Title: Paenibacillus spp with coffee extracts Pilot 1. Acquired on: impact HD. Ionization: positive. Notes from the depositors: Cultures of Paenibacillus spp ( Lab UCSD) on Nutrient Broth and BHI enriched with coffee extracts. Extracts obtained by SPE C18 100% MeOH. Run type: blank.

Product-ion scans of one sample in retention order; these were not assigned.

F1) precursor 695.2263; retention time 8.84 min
strong (>30%): 695.2256
medium (5-30%): 680.7176 680.9589
weak (<5%): 104.9578 176.0385 196.9691 351.7176 380.2373 415.9343 438.2817 467.3072 496.3303 525.3503 554.3714 583.3900 583.8909 612.4150 612.9104 641.4333 680.4644 681.2178 692.2295

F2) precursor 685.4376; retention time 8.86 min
strong (>30%): 685.4370
weak (<5%): 147.0365 149.0175 167.0275 186.9707 221.0631 225.0224 239.0763 284.9951 341.0078 355.0601 356.0585 357.0576 359.0174 360.0175 361.0177 429.0796 430.0846

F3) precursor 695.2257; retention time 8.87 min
strong (>30%): 695.2236
weak (<5%): 172.9507 380.2322 409.2607 409.7590 435.2808 438.2799 447.2894 496.3248 505.3367 525.3445 525.8467 554.3675 583.3928 612.4167 615.5812 641.4280 679.4596 680.4742 680.7200 680.9631 691.9769

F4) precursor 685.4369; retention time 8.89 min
strong (>30%): 685.4369
weak (<5%): 359.0201 429.0809

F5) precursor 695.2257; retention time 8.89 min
strong (>30%): 695.2250
weak (<5%): 175.1075 351.2108 409.2589 409.7626 438.2835 447.2894 467.3014 467.8022 496.3252 525.3477 554.3675 554.8669 583.3915 612.4042 641.4383 679.4521 680.4644 680.7206 680.9642 681.2262 691.7168

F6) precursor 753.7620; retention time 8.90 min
strong (>30%): 685.4371 686.4409 753.7647
medium (5-30%): 88.0734 496.3279 525.8386 679.4575 687.4462 694.9832 695.2214 695.4719 695.7360 706.2410 706.4866 709.4800 709.7422 709.9913 710.2384 716.9833 717.2348 731.9940 742.5005

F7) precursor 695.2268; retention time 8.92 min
strong (>30%): 695.2247
medium (5-30%): 680.7127
weak (<5%): 104.9561 117.0569 172.9523 313.1883 396.9203 409.2539 435.2735 438.2906 447.2893 468.3060 525.3428 554.3715 583.3832 583.8926 612.4150 641.4435 679.4616 680.4697 680.9793 681.2139

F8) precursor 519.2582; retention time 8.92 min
strong (>30%): 519.2578
medium (5-30%): 123.0843 444.3760 446.3921
weak (<5%): 104.9585 172.9497 378.3237 437.1833 445.3748 517.3729 517.4720

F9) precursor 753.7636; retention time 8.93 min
strong (>30%): 685.4377 686.4362 753.7616
medium (5-30%): 88.0726 415.9307 438.2794 525.3482 583.3882 621.4241 680.7124 687.4416 694.9702 695.2209 695.4826 706.2167 709.4845 709.7347 709.9856 710.2434 710.9879 737.5086 739.4951

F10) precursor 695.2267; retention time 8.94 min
strong (>30%): 695.2263
weak (<5%): 104.9569 409.7599 438.2901 438.7859 454.9639 467.3050 496.3269 496.8355 525.3494 525.8511 554.3739 554.8701 615.5887 641.4357 641.9406 670.4573 679.4545 680.4604 680.7122 680.9744 681.2159

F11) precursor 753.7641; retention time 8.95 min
strong (>30%): 685.4365 686.4393 709.7390 753.7664
medium (5-30%): 88.0719 172.9512 254.9632 268.9872 519.2640 554.3642 612.4116 687.4429 695.2202 695.7233 706.4747 709.4885 709.9888 710.2381 710.4883 721.2565 731.4912 731.9960

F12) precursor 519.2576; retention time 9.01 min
strong (>30%): 519.2574
medium (5-30%): 123.0838 444.3734
weak (<5%): 90.9397 104.9563 176.0405 184.8629 186.9687 196.9672 323.1441 380.3402 445.3871 446.3953 517.3634 517.4697

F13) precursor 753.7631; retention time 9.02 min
strong (>30%): 685.4388 686.4377 709.7349 709.9854 710.2343 753.7603
medium (5-30%): 88.0723 228.9624 496.3246 519.2559 525.3373 687.4432 694.9788 695.2288 695.4712 695.7292 706.4865 709.4799 710.4826 731.4886 731.7458 732.2521

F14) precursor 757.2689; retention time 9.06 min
strong (>30%): 686.4366 695.2211 753.7624 754.0121 754.2645 754.5175 757.2659
medium (5-30%): 186.9703 268.9805 685.4423 694.9757 695.4758 695.7225 709.4901 709.7377 709.9901 710.2437 710.4925 742.7525 743.0024 753.5161 755.5130

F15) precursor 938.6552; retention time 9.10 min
strong (>30%): 355.0591 918.9733 919.3133 919.6413 938.6573
medium (5-30%): 237.0607 284.9919 299.0469 356.0590 357.0559 359.0169 371.0915 429.0816 430.0794 431.0797 445.1111 892.6073 919.9717 920.3074 920.6553 934.6523 934.9855

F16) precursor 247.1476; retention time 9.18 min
strong (>30%): 124.0539 148.0578
medium (5-30%): 107.0239 125.0581 165.0854
weak (<5%): 80.9074 149.0637 176.9846 184.8666

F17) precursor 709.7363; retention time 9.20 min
strong (>30%): 706.2288 706.4817 709.7340
medium (5-30%): 467.3041 607.3888 663.4547 694.9769 695.2239 695.4755 695.7269 695.9763 705.9816 706.7333 706.9819
weak (<5%): 186.9728 438.2840 496.3262 525.3472 551.3284 641.4244 707.2332 707.4694

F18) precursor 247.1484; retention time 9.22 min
strong (>30%): 124.0542 148.0575
medium (5-30%): 80.9072 107.0235 165.0883
weak (<5%): 83.0221 125.0589 149.0556 184.8634

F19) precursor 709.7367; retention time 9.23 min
strong (>30%): 695.2253 695.4774 706.2333 709.7358
medium (5-30%): 107.9332 184.8653 228.9641 266.8763 496.3199 551.3307 607.3939 663.4523 680.4562 694.9747 695.7286 705.9682 706.4844 706.7452 706.9806 707.8658

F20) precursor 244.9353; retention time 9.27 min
strong (>30%): 124.0544
medium (5-30%): 80.9081 82.9050 107.0245 148.0577 165.0861
weak (<5%): 65.9899 104.9552 125.0580 184.8640

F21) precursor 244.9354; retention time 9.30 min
strong (>30%): 124.0541
medium (5-30%): 80.9075 107.0252 125.0561 148.0580 165.0870
weak (<5%): 82.9054 83.0202 104.9568 120.0462 184.8633

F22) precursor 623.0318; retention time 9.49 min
strong (>30%): 477.9846 540.0034 623.0321
medium (5-30%): 125.9589 228.9630 287.9322 289.9284 290.9120 291.9246 329.9441 331.9422 351.9504 353.9456 393.9614 413.9697 415.9638 455.9818 457.9775 475.9896 541.0048 558.0164
weak (<5%): 333.9387

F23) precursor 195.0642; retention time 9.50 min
strong (>30%): 72.8951 132.9269 138.0357 150.9402
medium (5-30%): 70.9161 90.9089 110.0363 111.9492 114.9135 116.9384 123.0088 129.9640 130.9315 131.9296 142.9230 148.9422 149.9418 155.9458 168.9526 173.9588 195.0637
weak (<5%): 88.9293

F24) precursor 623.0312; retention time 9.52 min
strong (>30%): 477.9839 540.0034 558.0146 623.0317
medium (5-30%): 289.9287 331.9404 351.9495 393.9622 413.9694 415.9654 455.9813 457.9782 475.9889 541.0058
weak (<5%): 269.9191 274.9155 290.9128 291.9218 333.9375 353.9445 395.9578 478.9784

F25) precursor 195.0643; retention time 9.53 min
strong (>30%): 72.8950 132.9269 150.9400
medium (5-30%): 70.9152 90.9096 110.0358 111.9497 114.9138 116.9383 130.9308 138.0352 142.9239 148.9434 155.9459 168.9520 173.9596 195.0634
weak (<5%): 88.9300 100.9067 123.0100 129.9637 131.9312

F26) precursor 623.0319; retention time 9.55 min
strong (>30%): 477.9848 540.0030 558.0148 623.0312
medium (5-30%): 289.9278 329.9461 331.9424 351.9482 353.9456 393.9620 413.9683 415.9639 455.9821 457.9750 475.9894 541.0071
weak (<5%): 125.9583 269.9198 287.9340 290.9119 291.9240 373.9532

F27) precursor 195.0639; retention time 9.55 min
strong (>30%): 72.8951 132.9270 150.9399
medium (5-30%): 70.9153 90.9090 111.9499 114.9135 130.9312 138.0350 142.9237 148.9435 155.9455 168.9532 173.9585
weak (<5%): 88.9289 100.9068 110.0364 116.9367 129.9629 131.9301 140.9291 195.0629

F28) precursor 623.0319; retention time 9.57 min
strong (>30%): 477.9844 540.0026 558.0147 623.0314
medium (5-30%): 289.9282 331.9414 333.9383 351.9485 353.9440 393.9605 413.9693 415.9653 455.9817 457.9787 475.9888 541.0039
weak (<5%): 125.9584 269.9204 291.9231 329.9464 352.9332 478.9814

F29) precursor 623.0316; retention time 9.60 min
strong (>30%): 477.9843 540.0037 558.0149 623.0314
medium (5-30%): 289.9282 331.9413 351.9499 353.9453 393.9619 413.9700 415.9655 455.9821 457.9774 475.9893 541.0027
weak (<5%): 269.9199 287.9320 290.9140 311.9334 329.9441 373.9555 395.9580

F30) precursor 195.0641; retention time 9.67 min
strong (>30%): 72.8949 132.9267 138.0354 150.9399
medium (5-30%): 70.9155 90.9092 110.0363 111.9498 114.9134 123.0094 130.9315 142.9236 148.9437 155.9457 168.9524 173.9583 195.0636
weak (<5%): 70.8992 83.0197 88.9294 100.9066 129.9627

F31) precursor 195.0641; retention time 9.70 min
strong (>30%): 72.8950 132.9268 138.0355 150.9398
medium (5-30%): 70.9154 83.0203 90.9090 110.0358 111.9494 114.9138 123.0096 130.9309 142.9237 148.9429 155.9459 168.9523 173.9588 195.0639
weak (<5%): 70.8993 88.9295 100.9067 129.9634

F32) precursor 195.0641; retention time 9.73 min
strong (>30%): 72.8950 132.9268 138.0356 150.9397
medium (5-30%): 70.9154 83.0205 90.9090 110.0357 111.9494 114.9135 123.0098 130.9311 142.9239 148.9431 155.9457 168.9529 173.9601 195.0634
weak (<5%): 88.9294 100.9061 109.0045 129.9632

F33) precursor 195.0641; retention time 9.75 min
strong (>30%): 72.8949 132.9265 138.0353 150.9400
medium (5-30%): 70.9151 83.0205 90.9091 109.0052 110.0362 111.9498 114.9136 123.0100 130.9318 142.9234 148.9445 155.9458 168.9532 173.9587 195.0642
weak (<5%): 69.0015 129.9637 139.0398

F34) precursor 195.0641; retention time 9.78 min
strong (>30%): 72.8950 132.9266 138.0355 150.9401
medium (5-30%): 70.9153 83.0206 90.9095 109.0048 110.0365 111.9495 114.9137 123.0099 130.9317 139.0388 142.9241 148.9436 155.9458 168.9528 173.9585 195.0640
weak (<5%): 98.0235 154.0441

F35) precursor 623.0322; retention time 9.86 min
strong (>30%): 477.9850 540.0034 558.0146 623.0314
medium (5-30%): 269.9201 289.9289 291.9236 331.9418 351.9492 373.9535 393.9623 395.9581 413.9689 415.9649 455.9814 457.9790 475.9889 541.0068
weak (<5%): 290.9125 329.9461 333.9384 353.9459

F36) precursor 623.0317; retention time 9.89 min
strong (>30%): 477.9845 540.0032 558.0147 623.0316
medium (5-30%): 269.9195 289.9276 290.9126 331.9413 351.9491 353.9442 393.9617 413.9690 415.9641 455.9813 457.9783 475.9883 541.0052
weak (<5%): 287.9330 291.9243 329.9462 373.9552 395.9567

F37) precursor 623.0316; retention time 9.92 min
strong (>30%): 477.9848 540.0034 558.0142 623.0316
medium (5-30%): 125.9591 269.9217 287.9330 289.9288 290.9130 329.9456 331.9419 351.9498 353.9453 373.9545 393.9622 413.9697 415.9647 455.9817 457.9774 475.9889 541.0063
weak (<5%): 291.9235

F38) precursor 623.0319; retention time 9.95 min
strong (>30%): 477.9845 540.0034 558.0141 623.0314
medium (5-30%): 289.9286 290.9120 331.9420 351.9488 353.9444 393.9618 413.9694 415.9649 455.9814 457.9781 475.9883 541.0059
weak (<5%): 125.9590 269.9204 287.9318 291.9231 329.9448 395.9572

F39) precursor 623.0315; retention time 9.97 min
strong (>30%): 477.9844 540.0036 558.0146 623.0314
medium (5-30%): 269.9201 287.9329 289.9286 329.9447 331.9415 333.9360 351.9485 353.9455 373.9545 393.9621 413.9693 415.9655 455.9820 457.9785 475.9891 541.0063
weak (<5%): 290.9137 395.9583
